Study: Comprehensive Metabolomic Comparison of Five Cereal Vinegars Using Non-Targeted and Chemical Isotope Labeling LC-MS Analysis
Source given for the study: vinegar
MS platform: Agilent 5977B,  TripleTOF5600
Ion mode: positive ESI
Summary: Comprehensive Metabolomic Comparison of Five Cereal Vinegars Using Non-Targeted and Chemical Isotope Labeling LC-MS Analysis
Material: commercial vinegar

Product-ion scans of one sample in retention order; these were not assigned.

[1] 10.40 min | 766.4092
    244.129,1000
    766.404,765
    523.288,418
    367.233,308
    395.231,305
    354.178,109
    86.098,101
    147.076,97
    242.149,79
    412.254,61
    372.189,61
    355.162,59
    425.275,57
    254.147,43
    282.147,42
    130.050,41
    208.108,40
    337.159,38
    620.326,37
    620.350,32
    227.105,28
    485.278,27

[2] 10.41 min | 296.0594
    149.007,1000
    207.011,837
    121.010,499
    137.058,306
    142.086,303
    164.016,297
    296.062,257
    222.057,245
    179.011,220
    204.066,214
    250.055,201
    181.026,201
    135.042,200
    91.052,186
    163.019,181
    150.064,165
    162.045,133
    250.069,118
    79.052,106
    196.040,105
    179.023,100
    268.074,98

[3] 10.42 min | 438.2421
    213.123,1000
    214.126,751
    70.068,364
    116.071,166
    240.082,123
    71.070,117
    239.131,115
    264.099,113
    323.178,107
    117.079,102
    339.154,91
    248.954,63
    222.077,59
    354.195,56
    196.115,56
    322.178,53
    144.081,48
    86.096,41
    166.079,26
    197.126,21
    438.246,21
    87.102,19

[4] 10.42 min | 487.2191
    279.136,1000
    181.095,254
    70.068,209
    487.215,166
    209.094,138
    229.157,106
    469.205,90
    182.077,80
    279.074,69
    467.214,56
    84.049,55
    340.260,43
    165.059,40
    86.096,39
    182.090,38
    261.129,38
    281.144,35
    469.168,34
    261.172,25
    136.073,24
    86.057,24
    214.102,23

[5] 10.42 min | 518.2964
    518.290,1000
    405.210,224
    308.150,110
    262.152,32
    211.108,23
    267.054,23
    251.128,19
    482.158,18
    86.094,14
    500.221,13
    404.213,12
    73.066,12
    375.212,12
    192.065,11
    185.096,11
    322.170,11
    284.071,10
    154.081,10
    500.176,9
    472.299,9
    208.105,9
    404.233,8

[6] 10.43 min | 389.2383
    173.130,1000
    389.235,521
    356.071,498
    227.123,494
    86.098,470
    245.125,342
    343.090,287
    341.134,235
    201.122,232
    130.064,208
    156.096,182
    228.094,165
    268.007,164
    73.046,156
    143.117,152
    251.971,144
    230.104,138
    356.053,137
    132.080,136
    128.106,134
    266.997,134
    255.119,131

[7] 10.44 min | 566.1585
    327.212,1000
    229.153,624
    326.207,601
    512.116,559
    410.092,463
    548.169,390
    213.125,315
    295.049,275
    500.155,221
    338.084,204
    326.075,201
    458.128,198
    428.099,192
    70.067,180
    230.157,178
    530.144,171
    482.111,163
    322.070,155
    548.130,145
    380.084,144
    352.087,139
    548.233,116

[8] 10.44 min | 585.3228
    201.121,1000
    470.264,908
    342.209,828
    355.124,733
    229.116,604
    567.205,475
    242.145,464
    227.100,406
    454.191,404
    244.133,390
    86.099,341
    341.181,295
    567.159,237
    359.231,227
    226.117,225
    426.184,206
    342.189,184
    568.297,143
    264.131,130
    453.182,127
    241.125,124
    240.085,124

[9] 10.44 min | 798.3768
    798.373,1000
    244.130,637
    469.238,580
    309.097,244
    226.116,234
    177.054,155
    441.128,114
    555.241,112
    227.105,87
    616.310,76
    362.205,64
    358.230,64
    503.706,61
    452.217,58
    147.075,53
    434.195,53
    555.262,48
    452.185,43
    115.089,42
    70.066,41
    457.284,36
    496.712,34

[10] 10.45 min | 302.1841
    70.067,1000
    253.166,749
    86.098,592
    263.139,424
    270.194,258
    255.149,228
    254.164,200
    112.088,177
    157.131,176
    211.144,164
    209.142,155
    194.117,143
    272.172,110
    157.110,98
    183.146,98
    195.112,96
    185.108,90
    298.179,87
    167.116,73
    225.171,73
    97.078,66
    115.089,61

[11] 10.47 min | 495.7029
    495.703,1000
    473.191,541
    487.192,384
    431.674,366
    360.146,210
    422.671,160
    464.678,157
    408.671,105
    463.155,101
    400.153,90
    70.068,79
    278.046,79
    423.161,78
    238.086,76
    181.094,70
    264.058,69
    247.039,67
    153.048,64
    375.099,59
    383.156,55
    473.164,51
    295.074,49

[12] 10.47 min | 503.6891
    503.688,1000
    452.684,448
    439.170,375
    430.654,371
    311.042,353
    240.003,343
    294.012,325
    269.030,319
    481.163,310
    368.130,303
    70.068,289
    495.179,269
    263.134,254
    481.187,231
    212.010,207
    386.114,186
    299.057,127
    283.058,124
    346.056,117
    452.200,112
    391.080,104
    264.137,103

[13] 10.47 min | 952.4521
    952.453,1000
    709.333,917
    465.212,526
    488.251,413
    681.334,351
    562.261,232
    244.130,223
    337.150,162
    354.177,138
    257.125,107
    744.360,91
    664.316,73
    437.212,59
    501.244,50
    456.228,50
    240.098,42
    616.308,37
    934.456,36
    692.297,32
    209.091,31
    239.111,29
    217.137,27

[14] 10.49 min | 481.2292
    241.155,1000
    144.102,460
    70.067,231
    120.080,79
    255.105,61
    241.078,55
    84.045,55
    281.107,54
    338.144,41
    173.127,37
    209.083,34
    338.129,32
    201.127,31
    195.073,31
    241.088,27
    167.073,27
    136.075,23
    292.116,21
    213.077,18
    261.129,18
    301.078,17
    463.171,16

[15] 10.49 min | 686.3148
    217.133,1000
    447.222,959
    540.254,776
    332.157,709
    209.091,702
    314.150,556
    555.259,485
    540.223,451
    304.164,425
    234.107,373
    522.225,372
    181.098,363
    478.228,355
    668.347,336
    245.128,331
    425.210,324
    478.208,306
    306.150,266
    668.313,251
    235.109,233
    668.296,223
    70.068,221

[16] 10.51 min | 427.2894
    185.163,1000
    213.159,810
    86.098,396
    312.231,380
    70.068,347
    215.139,335
    72.083,334
    183.151,282
    116.069,281
    171.145,193
    198.141,151
    216.136,148
    330.144,146
    198.131,132
    169.134,114
    87.103,113
    245.117,105
    217.147,99
    211.148,98
    310.190,95
    183.082,91
    199.129,85

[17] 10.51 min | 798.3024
    309.099,1000
    177.055,604
    441.140,314
    459.226,296
    145.031,68
    573.199,68
    195.067,41
    362.175,38
    308.118,28
    385.163,27
    308.175,24
    405.138,22
    517.191,21
    780.201,20
    308.089,19
    291.083,19
    442.234,17
    469.234,16
    423.140,15
    253.095,14
    385.140,13
    517.202,12

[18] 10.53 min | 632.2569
    245.114,1000
    392.179,146
    120.080,95
    70.068,88
    293.149,74
    362.171,58
    227.106,44
    276.134,41
    485.172,32
    180.064,24
    199.110,21
    332.219,20
    244.126,16
    339.217,16
    201.123,16
    229.154,15
    217.129,14
    374.171,14
    370.147,14
    213.130,12
    84.046,12
    116.068,11

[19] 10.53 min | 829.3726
    829.373,1000
    474.222,502
    811.355,395
    683.303,256
    621.284,132
    456.209,130
    682.323,120
    582.255,113
    227.103,99
    328.153,95
    310.138,62
    475.220,62
    665.279,57
    793.361,48
    199.107,48
    245.127,45
    457.198,40
    683.267,37
    581.252,35
    439.205,35
    374.165,34
    359.165,34

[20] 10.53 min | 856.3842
    856.387,1000
    470.226,675
    244.127,488
    612.280,484
    245.118,250
    489.238,213
    226.116,210
    617.294,183
    613.265,183
    368.161,157
    227.104,136
    240.106,107
    501.246,90
    387.171,87
    465.217,85
    516.237,76
    584.305,60
    584.277,58
    452.225,56
    373.174,55
    453.207,48
    147.081,46

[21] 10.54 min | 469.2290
    116.072,1000
    229.158,457
    70.068,414
    86.098,413
    451.139,310
    213.090,170
    181.098,157
    354.188,146
    84.047,143
    209.133,141
    241.085,136
    241.158,121
    237.117,120
    342.145,108
    287.116,99
    229.134,88
    221.092,87
    451.175,83
    451.229,83
    197.127,82
    195.080,81
    115.057,42

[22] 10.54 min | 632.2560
    245.113,1000
    632.259,212
    392.184,119
    293.148,110
    70.067,103
    120.080,87
    227.105,51
    362.168,49
    485.203,42
    404.185,34
    217.135,24
    148.061,22
    201.123,22
    340.188,22
    614.275,22
    374.169,20
    241.082,19
    116.071,19
    357.217,18
    332.241,17
    240.100,17
    369.163,16

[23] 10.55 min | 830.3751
    830.373,1000
    812.358,247
    475.222,224
    474.225,172
    683.306,122
    684.307,118
    583.271,76
    582.288,72
    491.214,66
    666.286,62
    683.334,59
    226.117,57
    622.294,56
    328.150,53
    621.294,52
    491.242,46
    471.248,46
    374.174,45
    227.107,45
    491.193,44
    682.322,42
    456.216,40

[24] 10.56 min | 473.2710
    213.123,1000
    429.280,405
    241.119,374
    70.067,308
    340.197,256
    116.070,232
    473.272,224
    144.104,209
    217.120,136
    86.100,124
    455.165,110
    130.102,94
    158.122,91
    455.273,88
    340.180,85
    156.109,83
    233.155,71
    216.127,60
    209.074,59
    197.081,58
    197.122,58
    120.084,56

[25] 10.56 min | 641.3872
    302.207,1000
    171.112,260
    189.123,260
    86.098,154
    132.102,96
    143.117,69
    363.176,57
    257.187,50
    340.184,42
    587.311,39
    641.391,38
    116.071,35
    283.173,32
    362.171,24
    301.247,21
    406.230,21
    284.197,20
    302.123,18
    301.117,18
    235.142,16
    301.179,14
    623.249,13

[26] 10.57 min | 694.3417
    355.159,1000
    694.336,854
    470.220,787
    579.275,751
    226.117,384
    355.203,365
    354.210,254
    450.232,197
    354.189,182
    258.103,155
    338.136,142
    326.204,133
    363.166,118
    227.099,105
    229.150,94
    551.277,91
    213.121,85
    115.082,83
    676.253,81
    466.213,75
    241.112,72
    340.187,71

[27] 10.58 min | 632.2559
    245.114,1000
    293.147,245
    392.181,164
    70.068,107
    120.080,102
    362.166,96
    393.180,51
    227.100,50
    340.183,40
    404.200,37
    485.208,34
    196.096,22
    148.062,20
    276.140,19
    199.108,18
    263.142,18
    167.078,17
    357.226,17
    116.072,17
    388.149,16
    213.089,16
    293.078,14

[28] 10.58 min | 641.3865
    302.208,1000
    171.112,238
    189.123,177
    86.098,151
    132.103,87
    143.118,74
    340.185,64
    362.158,53
    257.181,50
    284.196,46
    302.112,42
    116.073,27
    301.120,23
    623.182,17
    265.155,14
    623.226,11
    623.277,11
    597.199,11
    557.290,11
    275.142,10
    310.224,10

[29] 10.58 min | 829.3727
    829.366,1000
    474.218,539
    811.350,402
    682.316,326
    621.286,194
    581.268,156
    226.118,142
    456.208,132
    470.243,90
    490.282,88
    457.196,84
    489.276,75
    327.162,55
    262.156,54
    794.361,54
    439.182,54
    373.196,48
    665.313,44
    664.309,44
    793.324,42
    683.274,42
    227.108,38

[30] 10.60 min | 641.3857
    302.208,1000
    171.113,245
    189.124,206
    86.098,156
    302.129,109
    132.103,101
    143.116,87
    362.167,71
    340.189,56
    257.192,45
    284.193,35
    413.208,33
    116.069,29
    146.120,27
    203.136,25
    257.181,24
    363.160,22
    302.076,18
    301.113,16
    188.098,16
    157.099,15
    197.122,13

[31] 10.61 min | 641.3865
    302.208,1000
    189.125,201
    641.386,180
    362.171,177
    86.098,130
    171.115,127
    203.142,95
    116.068,74
    132.101,45
    623.269,43
    363.163,41
    143.118,39
    493.209,38
    340.193,36
    146.117,34
    245.115,34
    383.150,34
    310.108,30
    258.147,28
    301.110,26
    340.175,24
    129.098,22

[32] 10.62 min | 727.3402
    244.130,1000
    727.334,789
    469.233,559
    226.117,151
    147.076,125
    452.209,76
    227.102,69
    484.222,61
    70.067,49
    388.252,40
    484.201,39
    388.138,38
    198.118,38
    115.090,35
    130.049,30
    710.318,30
    354.179,27
    278.164,27
    176.089,27
    457.245,26
    256.165,26
    388.204,22

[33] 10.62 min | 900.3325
    309.097,1000
    177.054,426
    441.136,404
    573.179,116
    405.114,55
    145.029,43
    900.337,42
    561.294,40
    195.067,28
    619.208,26
    423.128,17
    561.207,15
    229.068,15
    487.190,13
    705.233,11
    211.060,11
    882.419,10

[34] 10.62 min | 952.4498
    952.458,1000
    469.239,422
    709.331,273
    713.358,226
    244.129,206
    226.120,110
    484.221,90
    470.242,82
    456.222,65
    372.183,57
    337.155,57
    217.134,51
    452.217,47
    597.290,46
    465.204,35
    580.276,30
    598.300,28
    341.186,24
    613.198,23
    612.335,22
    935.418,21
    581.274,21

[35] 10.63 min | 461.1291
    213.124,1000
    245.177,796
    86.097,779
    177.051,735
    347.032,659
    145.030,532
    284.143,522
    312.163,508
    443.179,465
    363.171,421
    211.136,385
    170.998,376
    177.065,323
    138.050,312
    285.150,298
    70.070,296
    395.119,264
    364.162,253
    182.081,239
    152.101,218
    149.073,216
    241.150,206

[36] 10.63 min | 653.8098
    244.129,1000
    245.114,835
    598.268,730
    337.148,627
    181.098,574
    437.218,446
    598.239,417
    597.293,417
    466.191,415
    442.135,404
    354.202,402
    354.183,398
    239.114,396
    373.189,371
    362.158,325
    245.133,301
    295.121,293
    70.066,286
    257.128,274
    428.125,265
    226.119,257
    372.192,247

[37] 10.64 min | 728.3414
    244.127,1000
    470.243,408
    245.132,357
    469.237,225
    226.116,144
    147.075,139
    340.180,131
    227.109,124
    198.124,108
    453.202,87
    389.209,86
    356.147,77
    389.169,76
    371.144,74
    70.067,73
    582.245,66
    389.149,65
    209.094,63
    485.225,60
    389.259,54
    369.172,53
    227.128,49

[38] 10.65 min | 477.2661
    245.123,1000
    120.080,556
    217.130,550
    358.212,458
    70.068,406
    477.269,384
    233.154,336
    218.139,335
    209.092,287
    84.048,161
    244.132,133
    355.150,128
    313.106,120
    226.119,119
    215.124,108
    240.100,106
    116.074,104
    459.251,97
    262.160,92
    129.068,90
    121.063,87
    362.190,86

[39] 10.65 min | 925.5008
    489.269,1000
    586.319,270
    925.507,107
    586.197,85
    211.143,83
    261.122,74
    586.149,71
    374.208,71
    279.135,66
    682.285,61
    535.232,61
    376.179,51
    585.277,46
    233.139,45
    213.131,41
    511.266,40
    586.276,36
    183.150,34
    233.121,34
    116.072,32
    585.159,28
    568.244,28

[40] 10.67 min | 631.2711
    263.140,1000
    631.270,406
    369.134,243
    516.199,119
    241.084,98
    240.092,92
    70.068,82
    466.195,76
    373.187,65
    181.100,60
    101.074,60
    129.063,59
    341.139,55
    209.091,51
    374.167,50
    369.166,50
    391.195,44
    516.241,42
    488.207,41
    195.078,39
    130.066,38
    613.270,37

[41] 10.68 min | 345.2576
    186.165,1000
    86.098,799
    185.164,646
    87.101,379
    72.083,291
    214.161,235
    246.184,226
    73.085,216
    245.182,108
    133.103,100
    217.131,85
    327.128,83
    285.155,78
    70.065,77
    84.047,63
    328.163,63
    158.170,58
    55.056,56
    69.068,43
    77.038,40
    79.052,31
    121.096,25

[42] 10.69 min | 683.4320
    344.253,1000
    213.159,822
    185.164,595
    665.302,487
    132.101,245
    342.175,224
    342.208,215
    340.187,214
    213.123,212
    341.197,161
    86.098,157
    683.439,101
    665.233,100
    629.318,97
    457.269,83
    422.129,80
    245.187,76
    665.210,75
    346.244,72
    338.146,71
    197.125,61
    411.167,59

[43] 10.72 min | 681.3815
    340.188,1000
    116.071,482
    197.129,185
    341.190,94
    70.068,74
    342.210,72
    681.382,66
    211.107,50
    132.104,46
    86.102,45
    240.108,42
    459.225,35
    183.112,34
    335.200,33
    322.188,32
    599.222,29
    84.045,27
    225.126,27
    117.075,25
    437.180,19
    213.113,18
    363.172,17

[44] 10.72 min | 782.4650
    437.231,1000
    346.236,558
    437.250,399
    229.155,313
    328.230,169
    213.126,167
    443.163,160
    116.067,141
    215.151,124
    181.098,91
    322.175,91
    437.274,89
    215.125,87
    86.096,86
    209.094,80
    215.136,75
    451.208,72
    443.192,71
    649.257,65
    309.089,60
    233.160,58
    257.114,54

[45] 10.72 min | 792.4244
    244.131,1000
    792.424,771
    436.219,638
    549.299,593
    337.152,240
    169.135,239
    372.186,208
    553.331,202
    408.223,202
    357.209,137
    147.077,107
    447.259,105
    240.101,71
    226.117,65
    227.105,62
    355.164,62
    521.308,56
    70.069,54
    310.209,53
    461.212,47
    309.156,47
    197.130,32

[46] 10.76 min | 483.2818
    188.092,1000
    197.128,839
    296.202,663
    70.065,397
    130.084,379
    287.164,360
    368.202,357
    252.116,295
    324.200,287
    171.095,278
    169.136,242
    72.084,237
    213.132,233
    177.059,212
    254.122,212
    227.127,200
    145.027,192
    255.135,191
    318.129,189
    86.100,173
    276.130,132
    254.134,127

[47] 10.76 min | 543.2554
    171.089,1000
    327.143,938
    144.079,871
    428.201,854
    428.178,482
    365.147,473
    525.231,432
    227.101,419
    310.131,357
    156.080,329
    268.097,321
    310.111,292
    366.140,274
    116.074,268
    224.072,248
    411.163,245
    384.163,236
    217.120,231
    285.132,229
    212.094,198
    239.112,186
    230.116,183

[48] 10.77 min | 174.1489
    86.098,1000
    69.070,439
    57.061,242
    56.052,190
    55.061,115
    60.991,69
    58.070,34

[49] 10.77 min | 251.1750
    251.174,1000
    137.108,274
    95.062,105
    149.104,80
    163.122,78
    205.166,65
    135.091,35
    176.093,21
    121.073,19
    194.106,14
    150.115,14
    136.099,13
    133.078,13
    93.072,12
    94.066,11
    96.070,10
    108.067,10
    147.088,9
    107.062,8
    177.103,7
    129.072,6
    82.066,6

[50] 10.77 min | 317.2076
    86.098,1000
    204.122,345
    69.071,146
    199.183,128
    157.078,113
    181.079,77
    88.074,77
    203.084,70
    168.078,53
    116.058,35
    183.090,33
    171.093,32
    70.068,28
    271.047,27
    203.073,23
    175.077,22
    161.054,21
    154.070,20
    120.077,18
    271.065,14
    185.080,11

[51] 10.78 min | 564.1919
    177.055,1000
    309.098,829
    145.028,215
    441.145,38
    195.064,35
    441.128,26
    149.061,19
    117.033,19
    97.030,17
    564.197,17
    405.119,15
    115.040,15
    249.076,14
    308.108,12
    392.205,12

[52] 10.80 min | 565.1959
    177.055,1000
    310.102,915
    178.056,516
    309.097,429
    442.141,258
    145.028,217
    146.033,122
    195.069,91
    529.144,66
    503.216,65
    70.065,54
    336.160,53
    245.125,45
    227.104,43
    321.041,39
    149.061,35
    148.055,35
    84.045,33
    229.083,33
    469.102,31
    342.230,27
    326.201,26

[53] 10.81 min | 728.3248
    244.129,1000
    728.320,536
    488.250,345
    147.077,105
    217.132,97
    338.134,83
    227.101,59
    70.067,58
    485.214,43
    245.127,34
    457.205,34
    130.051,34
    391.200,28
    711.295,27
    226.122,25
    386.203,25
    710.329,23
    710.300,21
    364.227,20
    342.238,19
    582.249,17
    387.206,17

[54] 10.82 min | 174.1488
    86.095,1000
    69.072,464
    56.053,171
    57.062,121

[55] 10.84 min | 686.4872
    342.237,1000
    343.241,877
    183.148,257
    211.144,211
    229.153,145
    212.147,125
    184.152,105
    70.067,78
    230.156,74
    345.246,61
    213.127,57
    245.189,57
    668.298,53
    344.247,42
    442.121,41
    209.087,38
    396.023,35
    245.122,33
    213.145,31
    284.066,29
    424.147,29
    185.168,27

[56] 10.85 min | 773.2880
    529.192,1000
    528.182,544
    755.279,207
    737.400,163
    299.055,139
    397.162,129
    400.252,127
    467.175,118
    342.239,107
    565.226,95
    398.158,89
    284.051,86
    240.065,84
    229.158,76
    437.250,73
    528.148,72
    221.106,67
    284.073,64
    209.088,56
    770.891,55
    299.036,53
    644.132,50

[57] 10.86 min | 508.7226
    283.075,1000
    264.099,902
    284.080,351
    245.127,222
    136.004,100
    246.130,92
    201.139,89
    424.248,60
    219.076,58
    120.081,58
    230.142,53
    228.067,47
    70.067,41
    121.080,39
    217.129,37
    301.079,34
    154.078,24
    120.048,21
    177.070,21
    271.083,19
    256.055,19
    256.067,19

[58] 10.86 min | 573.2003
    283.075,1000
    329.081,570
    527.191,128
    301.088,46
    344.253,45
    213.157,43
    185.166,39
    213.057,16
    245.123,14
    256.062,12
    245.187,12
    136.008,12
    328.045,12
    343.246,10

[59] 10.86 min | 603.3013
    166.085,1000
    181.096,665
    209.091,558
    374.166,491
    120.081,271
    374.186,260
    374.228,247
    539.161,153
    70.069,143
    356.159,124
    342.244,115
    425.153,105
    230.142,100
    215.140,96
    244.121,91
    299.036,76
    243.118,74
    243.136,74
    585.228,71
    488.229,65
    184.140,59
    342.220,54

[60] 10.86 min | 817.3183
    329.081,1000
    283.077,670
    573.193,321
    527.195,297
    817.324,70
    301.075,31
    799.358,28
    605.298,28
    578.270,27
    282.170,22
    458.201,22
    443.188,21
    430.150,21
    301.095,20
    577.260,20
    444.250,17
    242.012,15
    799.258,14
    347.100,14
    483.185,14
    474.252,14
    727.208,14

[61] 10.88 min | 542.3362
    229.152,1000
    230.158,922
    313.185,529
    343.199,474
    310.152,392
    344.197,385
    454.242,343
    309.145,322
    171.148,281
    326.179,270
    314.186,264
    70.067,252
    72.082,241
    267.135,227
    327.174,198
    199.145,196
    344.214,196
    525.323,184
    268.157,172
    200.150,165
    325.189,138
    267.123,131

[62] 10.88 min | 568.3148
    244.130,1000
    245.132,744
    147.078,197
    70.067,121
    227.099,69
    130.049,69
    148.079,53
    72.083,50
    228.106,49
    550.270,49
    324.186,37
    198.132,34
    343.181,30
    245.109,29
    229.156,28
    183.145,22
    71.070,20
    131.050,18
    344.198,17
    340.144,17
    532.156,16
    131.060,16

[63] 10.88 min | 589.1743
    299.048,1000
    345.053,474
    263.137,250
    543.165,218
    544.269,196
    461.237,177
    244.129,153
    213.122,129
    350.175,108
    301.062,84
    214.124,65
    571.258,63
    572.261,61
    70.068,60
    465.210,53
    337.151,47
    317.056,44
    240.096,34
    209.095,33
    354.174,32
    572.300,32
    327.136,31
